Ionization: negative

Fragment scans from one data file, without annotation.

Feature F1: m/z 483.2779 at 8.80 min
115.9207:100 483.2787:18

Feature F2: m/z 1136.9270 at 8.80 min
337.3479:20 383.3531:100 752.5699:22 1136.9337:32

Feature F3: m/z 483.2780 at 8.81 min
115.9207:100 483.2789:16

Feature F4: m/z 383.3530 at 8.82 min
337.3478:30 383.3533:100

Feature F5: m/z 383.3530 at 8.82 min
337.3476:27 383.3531:100

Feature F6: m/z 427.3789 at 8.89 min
72.9929:14 427.3795:100

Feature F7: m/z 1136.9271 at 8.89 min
1136.9271:100

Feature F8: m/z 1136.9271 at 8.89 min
337.3479:25 383.3533:100 752.5691:22 1136.9297:31

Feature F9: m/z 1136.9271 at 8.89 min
337.3481:19 383.3534:100 752.5680:21 1136.9293:27

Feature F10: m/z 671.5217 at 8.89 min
671.5218:100

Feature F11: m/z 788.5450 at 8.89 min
752.5688:28 788.5468:100

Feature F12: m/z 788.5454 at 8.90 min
752.5691:100 788.5475:32

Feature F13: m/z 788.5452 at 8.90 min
752.5692:30 788.5460:100

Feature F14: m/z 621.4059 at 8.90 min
621.4061:100

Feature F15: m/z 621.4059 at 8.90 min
585.4298:100 621.4061:93

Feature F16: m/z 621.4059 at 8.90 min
585.4297:100 621.4019:96

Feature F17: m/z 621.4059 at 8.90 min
585.4293:100

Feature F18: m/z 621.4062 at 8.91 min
78.9590:75 255.2333:100

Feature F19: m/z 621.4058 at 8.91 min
585.4297:100 621.4056:86

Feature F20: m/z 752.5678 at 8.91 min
752.5678:100

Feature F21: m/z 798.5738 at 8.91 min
752.5689:100 798.5765:15

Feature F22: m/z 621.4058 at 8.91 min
329.1882:17 585.4293:100 621.4062:93

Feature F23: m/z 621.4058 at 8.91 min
585.4292:100 621.4073:98

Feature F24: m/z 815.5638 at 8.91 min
815.5638:100

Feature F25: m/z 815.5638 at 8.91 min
61.9881:100 815.5651:17

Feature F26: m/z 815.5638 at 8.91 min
61.9880:100 815.5660:15

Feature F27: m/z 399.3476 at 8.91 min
72.9930:12 399.3479:100

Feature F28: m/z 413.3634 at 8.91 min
72.9930:12 413.3639:100

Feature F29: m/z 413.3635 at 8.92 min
72.9929:26 413.3639:100

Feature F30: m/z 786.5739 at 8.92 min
740.5691:100 786.5739:32

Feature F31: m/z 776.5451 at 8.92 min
776.5450:100

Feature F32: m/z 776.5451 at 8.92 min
740.5691:29 776.5475:100

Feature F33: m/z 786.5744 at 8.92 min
786.5746:100

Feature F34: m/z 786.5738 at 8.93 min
740.5690:100 786.5764:16

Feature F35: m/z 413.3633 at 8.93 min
72.9930:12 413.3638:100

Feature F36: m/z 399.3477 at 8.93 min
72.9929:30 399.3480:100

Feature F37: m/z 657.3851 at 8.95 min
585.4260:30 621.4014:100

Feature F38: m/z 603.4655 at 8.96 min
603.4660:100

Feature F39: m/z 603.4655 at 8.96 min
63.9623:5 78.9860:13 79.9574:24 80.9652:16 94.9809:8 255.2332:16 269.2488:39 333.2110:11 347.2255:6 603.4713:100

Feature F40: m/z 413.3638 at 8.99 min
72.9930:25 413.3641:100

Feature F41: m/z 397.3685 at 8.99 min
397.3687:100

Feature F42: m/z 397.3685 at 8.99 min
351.3634:27 397.3688:100

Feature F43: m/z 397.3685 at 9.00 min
351.3635:21 397.3689:100

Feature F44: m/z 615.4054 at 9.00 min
615.4055:100

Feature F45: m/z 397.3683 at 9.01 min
351.3632:24 397.3687:100

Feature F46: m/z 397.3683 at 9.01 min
351.3637:24 397.3691:100

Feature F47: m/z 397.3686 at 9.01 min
351.3634:23 397.3689:100

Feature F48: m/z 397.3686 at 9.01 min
351.3637:25 397.3692:100

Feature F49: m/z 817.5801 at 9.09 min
61.9880:100 817.5811:18

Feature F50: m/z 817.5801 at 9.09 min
61.9881:100 817.5814:16

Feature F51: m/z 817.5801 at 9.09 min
61.9881:100 817.5818:15

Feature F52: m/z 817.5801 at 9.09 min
61.9881:100 817.5813:17

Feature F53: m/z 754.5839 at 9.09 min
754.5841:100

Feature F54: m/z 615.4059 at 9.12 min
615.4059:100

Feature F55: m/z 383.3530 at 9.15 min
337.3477:26 383.3531:100

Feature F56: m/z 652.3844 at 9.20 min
652.3843:100

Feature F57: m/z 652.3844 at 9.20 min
616.4064:54 652.3823:100

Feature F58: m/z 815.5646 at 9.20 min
815.5645:100

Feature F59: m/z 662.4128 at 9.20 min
662.4133:100

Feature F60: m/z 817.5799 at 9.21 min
817.5802:100

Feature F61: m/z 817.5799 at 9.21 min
61.9881:100 817.5811:17

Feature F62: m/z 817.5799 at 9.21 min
61.9881:100 817.5809:15

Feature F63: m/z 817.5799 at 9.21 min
61.9880:100 817.5798:17

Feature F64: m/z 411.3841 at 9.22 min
365.3791:25 411.3849:100

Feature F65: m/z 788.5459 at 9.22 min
788.5459:100

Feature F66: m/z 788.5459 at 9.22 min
752.5698:31 788.5465:100

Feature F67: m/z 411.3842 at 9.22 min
365.3790:24 411.3849:100

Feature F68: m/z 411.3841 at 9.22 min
365.3787:25 411.3845:100

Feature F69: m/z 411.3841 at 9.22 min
365.3787:27 411.3845:100

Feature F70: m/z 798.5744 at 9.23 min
99.9258:25 100.9336:15 115.9208:100 116.9285:58 134.8947:48 136.8917:16 144.9235:22 411.3845:46 790.5615:31 791.5647:15

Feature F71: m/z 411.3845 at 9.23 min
365.3790:23 411.3849:100

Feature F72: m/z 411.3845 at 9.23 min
365.3792:25 411.3848:100

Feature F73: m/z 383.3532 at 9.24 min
99.9258:26 100.9336:16 112.9856:7 115.9207:100 116.9210:11 116.9285:59 134.8946:47 136.8916:16 139.0019:7 144.9234:20

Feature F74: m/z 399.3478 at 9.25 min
72.9929:12 399.3480:100

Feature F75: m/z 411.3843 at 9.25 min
365.3788:28 411.3846:100

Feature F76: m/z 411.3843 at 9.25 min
365.3790:30 411.3849:100

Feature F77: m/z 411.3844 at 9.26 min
365.3792:24 411.3853:100

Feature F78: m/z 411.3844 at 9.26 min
365.3790:26 411.3850:100

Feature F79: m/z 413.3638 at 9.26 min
413.3639:100

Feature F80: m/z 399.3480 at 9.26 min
399.3481:100

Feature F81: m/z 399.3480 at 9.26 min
72.9929:12 399.3483:100

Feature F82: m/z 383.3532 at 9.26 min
337.3479:27 383.3535:100

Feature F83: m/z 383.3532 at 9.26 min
337.3479:25 383.3534:100

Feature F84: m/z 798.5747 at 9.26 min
752.5689:100 762.5349:7

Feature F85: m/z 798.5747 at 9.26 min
752.5696:100 798.5797:15

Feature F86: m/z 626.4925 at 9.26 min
590.5166:14 626.4926:100

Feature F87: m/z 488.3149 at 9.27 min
452.3386:38 488.3156:100

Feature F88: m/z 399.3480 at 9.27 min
72.9931:27 399.3482:100

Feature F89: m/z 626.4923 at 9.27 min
590.5161:16 626.4928:100

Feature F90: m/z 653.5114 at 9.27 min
636.5211:57 637.5246:23 638.5274:5 653.5115:100

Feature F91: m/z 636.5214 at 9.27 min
636.5215:100

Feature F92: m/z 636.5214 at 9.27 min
590.5161:100

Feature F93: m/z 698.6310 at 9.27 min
698.6311:100

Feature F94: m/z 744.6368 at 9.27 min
744.6367:100

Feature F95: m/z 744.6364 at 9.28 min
698.6315:100

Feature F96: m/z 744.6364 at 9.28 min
698.6307:100

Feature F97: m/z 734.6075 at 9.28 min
734.6079:100

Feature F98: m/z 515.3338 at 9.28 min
515.3338:100

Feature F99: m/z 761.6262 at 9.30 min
61.9880:100 761.6268:20

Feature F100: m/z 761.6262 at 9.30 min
61.9880:100 761.6280:17
